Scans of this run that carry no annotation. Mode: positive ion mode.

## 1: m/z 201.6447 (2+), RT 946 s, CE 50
> 15 %: 70.0650 / 72.0808 / 84.0807 / 228.4031 / 228.4357 | ≤ 15 %: 85.0841 / 112.0869 / 130.0862 / 157.1081 / 175.1191

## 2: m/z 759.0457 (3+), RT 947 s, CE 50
> 15 %: 228.3977 / 228.4280 / 505.6733 / 560.6353 / 574.2652 / 783.4220 / 1739.2834

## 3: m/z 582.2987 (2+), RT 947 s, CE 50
> 15 %: 143.0818 / 171.0767 / 197.1038 / 228.4173 / 390.7063 / 582.3010 / 950.4666 | ≤ 15 %: 127.0870 / 175.1193 / 683.3469

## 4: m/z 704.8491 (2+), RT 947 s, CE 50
> 15 %: 228.4175 / 704.8518 | ≤ 15 %: 152.5538 / 164.9035 / 187.1085 / 195.1986 / 228.4438 / 282.5485 / 471.2584 / 619.4390

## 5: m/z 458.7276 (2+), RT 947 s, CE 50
> 15 %: 102.0551 / 127.8899 / 129.1025 / 141.0653 / 159.0762 / 228.4178 / 365.6967 / 432.2211 / 617.3365 / 730.3762

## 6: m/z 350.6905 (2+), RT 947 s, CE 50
> 15 %: 84.0807 / 228.4178 / 329.1570 | ≤ 15 %: 94.5180 / 169.1076 / 222.1934 / 264.4774 / 646.4139

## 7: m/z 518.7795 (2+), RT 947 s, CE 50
> 15 %: 129.1021 / 228.4294 / 244.8946 / 277.7949 / 524.2844 / 552.2886 / 634.9319

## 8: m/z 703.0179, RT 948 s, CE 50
> 15 %: 84.0806 / 86.0600 / 191.9912 / 202.9859 / 343.9619 / 368.1296 / 524.4576 / 647.9168

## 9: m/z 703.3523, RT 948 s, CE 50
> 15 %: 84.0803 / 112.0872 / 122.8593 / 203.0941 / 226.8169 / 247.8756 / 269.8534 / 529.6804 / 583.9324

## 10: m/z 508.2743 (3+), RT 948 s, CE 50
> 15 %: 228.3976 / 228.4236 / 293.7517 / 354.2090 / 536.1334 / 597.0281 / 634.3946

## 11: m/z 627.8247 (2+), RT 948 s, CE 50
> 15 %: 154.4606 / 219.5215 / 228.3378 / 228.3998 / 228.4474 / 347.3127

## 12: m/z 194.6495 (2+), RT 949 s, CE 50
> 15 %: 84.0807 / 86.0963 | ≤ 15 %: 56.0496 / 67.0542 / 69.0699 / 129.1022 / 228.4175

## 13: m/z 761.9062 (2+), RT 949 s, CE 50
> 15 %: 228.4004 / 228.4325 / 761.9011 | ≤ 15 %: 174.8957 / 305.1891 / 323.5904 / 1078.9768

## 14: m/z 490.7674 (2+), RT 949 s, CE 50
> 15 %: 129.1036 / 228.4177 | ≤ 15 %: 159.1855 / 172.0385

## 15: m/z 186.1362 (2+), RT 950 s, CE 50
> 15 %: 84.0807 | ≤ 15 %: 56.0495 / 69.0698 / 85.0837 / 86.0964 / 129.1021 / 228.4102 / 243.1687

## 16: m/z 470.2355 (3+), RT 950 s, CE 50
> 15 %: 228.4045 / 228.4355 / 240.2911 / 394.0401 / 484.3276 / 652.7495

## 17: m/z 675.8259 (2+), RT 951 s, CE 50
> 15 %: 228.4180 / 431.2048 / 766.2164

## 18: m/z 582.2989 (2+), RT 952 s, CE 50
> 15 %: 127.0865 / 143.0816 / 171.0770 / 197.1042 / 228.4203 / 390.7079 / 582.3025 / 651.3243 / 913.6635 / 950.4652

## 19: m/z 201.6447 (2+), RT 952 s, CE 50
> 15 %: 70.0650 / 72.0808 / 84.0808 / 228.4102 | ≤ 15 %: 92.5561 / 132.9129

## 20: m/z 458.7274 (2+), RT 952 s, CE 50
> 15 %: 102.0546 / 105.9971 / 129.1024 / 159.0757 / 228.4178 / 417.7552

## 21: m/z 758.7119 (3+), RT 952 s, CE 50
> 15 %: 182.8887 / 228.4215 / 267.6878 / 561.8073 / 911.4537 / 911.9412 / 1245.7302

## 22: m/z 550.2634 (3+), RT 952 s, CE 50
> 15 %: 207.5003 / 316.6968 / 735.6140

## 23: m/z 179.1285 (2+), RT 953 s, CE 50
> 15 %: 72.0808 / 84.0807 / 228.4254 | ≤ 15 %: 55.0541 / 56.0495 / 67.0543 / 129.1027 / 130.0861 / 147.1128 / 228.3950

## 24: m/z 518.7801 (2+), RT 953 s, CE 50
> 15 %: 228.4180 / 552.2918 | ≤ 15 %: 109.9931 / 124.0200 / 270.7819

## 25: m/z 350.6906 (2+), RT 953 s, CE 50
> 15 %: 84.0805 / 87.9101 / 228.4175 / 283.1099 / 329.1583 / 457.2119 | ≤ 15 %: 203.4694 / 395.0535

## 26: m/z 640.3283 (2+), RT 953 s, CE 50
> 15 %: 228.4030 / 228.4356 | ≤ 15 %: 142.6038 / 246.5395 / 528.2903

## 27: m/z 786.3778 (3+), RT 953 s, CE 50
> 15 %: 169.8259 / 228.4230 / 257.5056 / 908.7534 / 1116.5189

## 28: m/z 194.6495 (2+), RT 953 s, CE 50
> 15 %: 84.0808 / 228.4115 | ≤ 15 %: 61.5264 / 70.0647 / 86.0966 / 98.0604 / 109.5769 / 135.0435

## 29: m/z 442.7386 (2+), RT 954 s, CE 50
> 15 %: 228.4173 | ≤ 15 %: 106.3921 / 121.6483 / 129.1021 / 137.2736 / 145.9986 / 442.7377

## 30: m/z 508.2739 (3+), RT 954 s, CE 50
> 15 %: 223.1250 / 228.4070 / 228.4378 / 612.3318 / 626.3214

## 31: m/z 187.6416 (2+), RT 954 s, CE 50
> 15 %: 72.0807 / 84.0807 | ≤ 15 %: 55.0541 / 56.0494 / 67.0542 / 85.0840 / 129.1023 / 130.0862 / 147.1126 / 246.1815

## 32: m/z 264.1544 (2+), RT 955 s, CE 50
> 15 %: 70.0651 / 84.0443 / 84.0805 / 86.0964 / 102.0551 / 110.0711 / 130.0494 / 228.4244 / 231.1237 / 249.1359

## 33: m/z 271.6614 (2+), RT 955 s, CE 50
> 15 %: 70.0650 / 228.4003 / 228.4324 | ≤ 15 %: 112.0866 / 115.0862 / 127.0870 / 140.0808 / 182.2298 / 271.6652 / 333.7731

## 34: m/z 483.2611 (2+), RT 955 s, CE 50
> 15 %: 228.4176 | ≤ 15 %: 116.2469 / 119.2584 / 126.6658 / 176.4313 / 223.3382 / 240.7665 / 498.4346 / 600.9127 / 655.3643

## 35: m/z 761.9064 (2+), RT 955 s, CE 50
> 15 %: 228.3604 / 228.4176 / 228.4790 / 228.5367 / 597.5452 | ≤ 15 %: 216.0567

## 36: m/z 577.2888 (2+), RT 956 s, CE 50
> 15 %: 228.4179 / 577.2966 | ≤ 15 %: 144.8224 / 334.1678 / 1140.0300

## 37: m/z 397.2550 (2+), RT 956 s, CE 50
> 15 %: 84.0807 / 110.0712 / 129.1024 / 156.0768 / 228.4025 / 228.4353 / 397.2587 | ≤ 15 %: 91.9319 / 316.6049 / 635.6873

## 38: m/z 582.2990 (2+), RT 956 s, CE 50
> 15 %: 135.7341 / 156.4136 / 173.7502 / 228.4283 / 285.4152 / 314.1628 / 321.0658 / 398.5588 / 582.2996 / 603.2571

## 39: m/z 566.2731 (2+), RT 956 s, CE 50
> 15 %: 228.4174 | ≤ 15 %: 122.9381 / 129.1025 / 172.7596 / 240.5583 / 329.3020 / 768.7908 / 934.9186 / 946.4272 / 995.8480

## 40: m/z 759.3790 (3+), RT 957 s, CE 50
> 15 %: 228.4094 / 228.4400 | ≤ 15 %: 468.2618 / 640.3296 / 678.3028

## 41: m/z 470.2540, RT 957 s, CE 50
> 15 %: 64.5849 / 70.0652 / 94.6369 / 109.7497 / 119.1783 / 129.5688 / 155.5345 / 185.7763 / 228.4114 / 404.5671

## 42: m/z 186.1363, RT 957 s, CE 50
> 15 %: 53.2830 / 62.6437 / 71.4629 / 73.6825 / 84.0808 / 133.8597

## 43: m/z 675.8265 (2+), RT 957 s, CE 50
> 15 %: 142.1734 / 143.1182 / 148.4495 / 192.9624 / 199.2300 / 217.4285 / 228.1722 / 228.3858 / 228.4307

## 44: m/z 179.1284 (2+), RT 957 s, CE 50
> 15 %: 72.0807 / 84.0807 | ≤ 15 %: 55.0543 / 56.0494 / 67.0541 / 85.0841 / 129.1023 / 130.0862 / 147.1128

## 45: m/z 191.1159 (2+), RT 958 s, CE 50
> 15 %: 70.0650 / 84.0807 / 110.0715 / 156.0763 / 228.4016 / 228.4342 | ≤ 15 %: 70.4004 / 169.3736 / 173.8758 / 186.5982

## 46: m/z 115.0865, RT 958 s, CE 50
> 15 %: 70.0650 | ≤ 15 %: 41.2584 / 77.4376 / 115.0866

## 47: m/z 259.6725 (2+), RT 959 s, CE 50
> 15 %: 84.0807 / 86.0965 | ≤ 15 %: 56.0496 / 69.0698 / 84.0443 / 85.0841 / 102.0552 / 129.1020 / 130.0496 / 228.4041

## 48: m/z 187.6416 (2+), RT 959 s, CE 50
> 15 %: 72.0807 / 84.0807 | ≤ 15 %: 55.0541 / 56.0495 / 67.0542 / 129.1021 / 130.0863 / 147.1128 / 246.1809

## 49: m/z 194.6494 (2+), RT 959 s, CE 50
> 15 %: 53.1726 / 65.8930 / 84.0808 / 98.0600 / 99.7843 / 123.8382 / 135.0431 / 166.2953 / 208.7288 / 228.4114

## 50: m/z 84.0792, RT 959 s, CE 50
> 15 %: 56.0494 / 84.0807 | ≤ 15 %: 42.0339 / 58.0837

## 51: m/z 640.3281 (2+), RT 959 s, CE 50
> 15 %: 228.4291 / 435.5516 / 914.2675

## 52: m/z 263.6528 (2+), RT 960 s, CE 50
> 15 %: 70.0651 / 84.0446 / 84.0807 / 86.0965 / 110.0716 / 228.4259 | ≤ 15 %: 69.0700 / 102.0554 / 199.8503 / 249.1345

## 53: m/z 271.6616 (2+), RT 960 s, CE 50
> 15 %: 70.0650 / 228.4176 | ≤ 15 %: 69.9730 / 89.0674 / 112.0876 / 122.6063 / 124.5350 / 149.2520 / 228.4426 / 232.2190

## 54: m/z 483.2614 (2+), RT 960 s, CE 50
> 15 %: 129.1018 / 158.7405 / 228.4077 / 228.4342 / 481.2483 / 532.5483 / 765.2258 / 807.8303

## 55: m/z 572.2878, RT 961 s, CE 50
> 15 %: 68.0495 / 70.0652 / 72.9844 / 84.0659 / 84.0809 / 86.0601 / 120.0809 / 129.1024 / 334.1544 / 379.7368

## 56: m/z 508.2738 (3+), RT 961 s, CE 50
> 15 %: 156.2448 / 171.7213 / 228.3755 / 228.4241 / 608.2484 / 1171.1274 / 1338.4667

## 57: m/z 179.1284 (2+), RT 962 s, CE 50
> 15 %: 72.0808 / 84.0807 | ≤ 15 %: 55.0540 / 56.0494 / 67.0541 / 129.1021 / 130.0863 / 147.1127 / 228.4071

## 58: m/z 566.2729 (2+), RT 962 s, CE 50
> 15 %: 129.1024 / 161.8414 / 228.4179 / 337.0518 / 470.4094 / 759.7119 / 946.4180

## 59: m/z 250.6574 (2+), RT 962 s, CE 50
> 15 %: 84.0807 / 86.0964 / 110.0711 | ≤ 15 %: 56.0495 / 69.0697 / 84.0442 / 102.0551 / 129.1022 / 130.0505 / 228.4068

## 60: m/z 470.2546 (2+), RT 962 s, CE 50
> 15 %: 98.6647 / 105.2390 / 139.5702 / 144.0683 / 228.4041 / 228.4353 / 271.7980 / 500.3899 / 654.8032

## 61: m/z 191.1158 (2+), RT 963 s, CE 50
> 15 %: 70.0650 / 110.0710 / 156.0771 | ≤ 15 %: 66.0742 / 84.0811 / 113.6358 / 170.6445 / 228.4099 / 249.1331 / 281.9791

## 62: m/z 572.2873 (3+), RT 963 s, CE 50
> 15 %: 228.4179 | ≤ 15 %: 151.2719 / 177.1022 / 208.0065 / 367.7086 / 1363.0319

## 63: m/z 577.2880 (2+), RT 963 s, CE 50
> 15 %: 228.4175 | ≤ 15 %: 280.7366 / 334.0369

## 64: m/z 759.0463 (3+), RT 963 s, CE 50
> 15 %: 228.3998 / 228.4323 / 426.3137 / 640.6491 / 806.0483 / 988.4810 / 2231.1096

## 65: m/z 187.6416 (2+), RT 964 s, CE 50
> 15 %: 72.0807 / 84.0807 | ≤ 15 %: 55.0541 / 56.0494 / 67.0542 / 85.0841 / 129.1021 / 130.0863 / 147.1127 / 228.4281

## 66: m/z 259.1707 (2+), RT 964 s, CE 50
> 15 %: 84.0444 / 84.0807 / 86.0964 | ≤ 15 %: 56.0494 / 67.0542 / 69.0697 / 102.0550 / 129.1022 / 130.0498 / 148.0602

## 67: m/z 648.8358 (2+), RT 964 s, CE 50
> 15 %: 154.1281 / 228.3984 / 228.4287 / 405.5535 / 464.2121

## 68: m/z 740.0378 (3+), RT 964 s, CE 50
> 15 %: 228.3717 / 228.4314 / 228.4956 / 284.0528 / 729.0408 / 988.4880 / 1500.3661 / 2036.4988

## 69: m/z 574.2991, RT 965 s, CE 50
> 15 %: 68.0496 / 70.0650 / 86.0604 / 228.3946 / 228.4247 | ≤ 15 %: 154.6189 / 300.3862

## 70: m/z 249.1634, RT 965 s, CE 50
> 15 %: 56.0495 / 70.0650 / 72.0808 / 84.0808

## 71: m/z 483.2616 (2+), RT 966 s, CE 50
> 15 %: 108.3080 / 113.6213 / 147.1881 / 179.5157 / 216.5568 / 228.4019 / 228.4344 / 288.4020

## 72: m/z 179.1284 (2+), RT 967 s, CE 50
> 15 %: 72.0808 / 84.0807 / 228.4279 | ≤ 15 %: 50.9133 / 55.0545 / 56.0496 / 129.1022 / 130.0863 / 147.1130 / 167.6258

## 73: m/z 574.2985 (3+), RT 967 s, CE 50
> 15 %: 228.4123 / 380.3868 / 444.3709 / 574.3029 / 886.2559

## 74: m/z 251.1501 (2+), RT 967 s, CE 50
> 15 %: 84.0807 / 86.0964 / 110.0712 / 129.1024 / 178.1338 / 228.4232 / 251.1501 | ≤ 15 %: 70.0651 / 84.0446 / 85.0841

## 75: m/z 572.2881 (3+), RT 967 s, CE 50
> 15 %: 216.3628 / 228.4151 / 665.4828 / 1340.8435 / 1597.7045

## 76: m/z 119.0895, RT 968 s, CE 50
> 15 %: 72.0807 / 73.0841 / 82.8724 / 107.9560

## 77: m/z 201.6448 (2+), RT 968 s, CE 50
> 15 %: 55.0542 / 70.0651 / 72.0807 / 84.0807 / 175.1190 | ≤ 15 %: 60.0556 / 73.0841 / 228.4064 / 228.4355 / 303.2143

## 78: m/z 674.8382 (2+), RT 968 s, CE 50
> 15 %: 171.0774 / 184.5989 / 228.4070 / 228.4380 / 234.6554 / 674.8408 / 801.0984 / 1085.9487

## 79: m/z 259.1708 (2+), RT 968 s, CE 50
> 15 %: 84.0444 / 84.0807 / 86.0964 / 129.1020 | ≤ 15 %: 56.0496 / 69.0697 / 102.0548 / 130.0497 / 148.0607 / 228.4165

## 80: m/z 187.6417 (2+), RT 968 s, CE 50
> 15 %: 70.0652 / 72.0808 / 84.0807 / 228.4113 | ≤ 15 %: 75.7807 / 82.2056 / 129.1022 / 130.0865 / 147.1132 / 198.5442

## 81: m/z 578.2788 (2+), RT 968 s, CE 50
> 15 %: 127.0869 / 143.0812 / 228.4176 / 479.5314 / 578.2801 / 1044.0344 | ≤ 15 %: 234.9494

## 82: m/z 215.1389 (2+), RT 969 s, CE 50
> 15 %: 70.0650 | ≤ 15 %: 72.0807 / 215.1391

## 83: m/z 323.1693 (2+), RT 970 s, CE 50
> 15 %: 70.0649 / 75.2424 / 84.0809 / 88.6855 / 91.8186 / 94.1262 / 103.3931 / 228.4239 / 291.5779 / 551.3047

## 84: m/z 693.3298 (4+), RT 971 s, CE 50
> 15 %: 228.4002 / 228.4318 / 476.7440 / 533.0224 / 2660.2290

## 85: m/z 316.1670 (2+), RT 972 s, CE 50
> 15 %: 70.0653 / 72.0807 / 76.4403 / 82.7877 / 84.0807 / 99.4907 / 137.2525 / 187.4450 / 228.4205 / 580.7093

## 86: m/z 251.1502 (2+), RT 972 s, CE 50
> 15 %: 70.0652 / 84.0806 / 86.0965 / 110.0712 / 166.0605 / 178.1343 / 228.4150 / 251.1500 | ≤ 15 %: 82.0527 / 223.1554

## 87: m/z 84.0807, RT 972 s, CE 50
> 15 %: 56.0494 / 84.0807

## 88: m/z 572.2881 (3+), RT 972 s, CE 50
> 15 %: 205.1862 / 213.0184 / 228.3972 / 228.4269 / 257.1199 / 317.8372

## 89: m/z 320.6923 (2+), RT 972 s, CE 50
> 15 %: 84.0805 / 110.0713 / 129.1021 / 166.9412 / 228.4179 | ≤ 15 %: 93.0449 / 243.5415

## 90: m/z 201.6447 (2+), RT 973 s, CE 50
> 15 %: 55.0541 / 70.0650 / 72.0807 / 84.0807 / 175.1191 | ≤ 15 %: 60.0556 / 116.0707 / 129.1027 / 228.4296 / 303.2130

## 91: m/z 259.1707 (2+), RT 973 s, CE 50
> 15 %: 84.0446 / 84.0807 / 86.0966 / 129.1027 / 228.3969 / 228.4288 | ≤ 15 %: 56.0494 / 61.4770 / 78.1343 / 102.0553

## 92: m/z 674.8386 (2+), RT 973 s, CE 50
> 15 %: 171.0778 / 197.1035 / 214.1295 / 228.4180 / 610.8121 / 666.3275 / 674.8390 / 1135.5457 | ≤ 15 %: 143.0824 / 1304.8947

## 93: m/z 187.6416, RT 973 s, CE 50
> 15 %: 70.0652 / 72.0806 / 84.0808 | ≤ 15 %: 129.9557

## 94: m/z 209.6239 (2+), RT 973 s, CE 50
> 15 %: 70.0652 / 84.0443 / 84.0806 / 94.8587 / 181.0968 / 228.4183 / 233.6744 | ≤ 15 %: 52.8088 / 70.2772 / 173.3429

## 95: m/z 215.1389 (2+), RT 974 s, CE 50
> 15 %: 70.0651 | ≤ 15 %: 72.0807 / 116.0707 / 215.1394 / 228.4172

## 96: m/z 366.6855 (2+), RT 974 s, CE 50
> 15 %: 84.0448 / 228.4174 | ≤ 15 %: 101.3308 / 129.1032 / 166.9510 / 299.0256 / 321.6499 / 324.9615 / 457.6631 / 625.1401

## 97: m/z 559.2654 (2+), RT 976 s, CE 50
> 15 %: 129.1025 / 130.0866 / 143.0830 / 227.0790 / 228.4171 | ≤ 15 %: 222.6075 / 225.3835 / 261.6408 / 351.3515

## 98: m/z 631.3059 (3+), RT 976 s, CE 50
> 15 %: 228.3673 / 228.3830 / 228.4281 / 228.4498 / 568.5595 / 667.3231 / 776.9509 / 884.8145 / 1204.6139 / 1544.8038

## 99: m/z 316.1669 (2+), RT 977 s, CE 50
> 15 %: 70.0650 / 72.0808 / 80.1584 / 98.5789 / 110.7476 / 115.0858 / 116.0710 / 197.1035 / 228.4177 / 262.4347

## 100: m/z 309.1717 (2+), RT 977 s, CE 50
> 15 %: 70.0650 / 84.0806 / 129.1019 / 228.4027 / 228.4321 / 432.2223 | ≤ 15 %: 130.4378 / 149.7139 / 438.9665 / 533.3006

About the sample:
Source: Escherichia coli
Mass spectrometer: Thermo Orbitrap Exploris 240
Strain: clinical isolate
Dose: 4x MIC
Time: 4 h
Material: culture supernatant
Project: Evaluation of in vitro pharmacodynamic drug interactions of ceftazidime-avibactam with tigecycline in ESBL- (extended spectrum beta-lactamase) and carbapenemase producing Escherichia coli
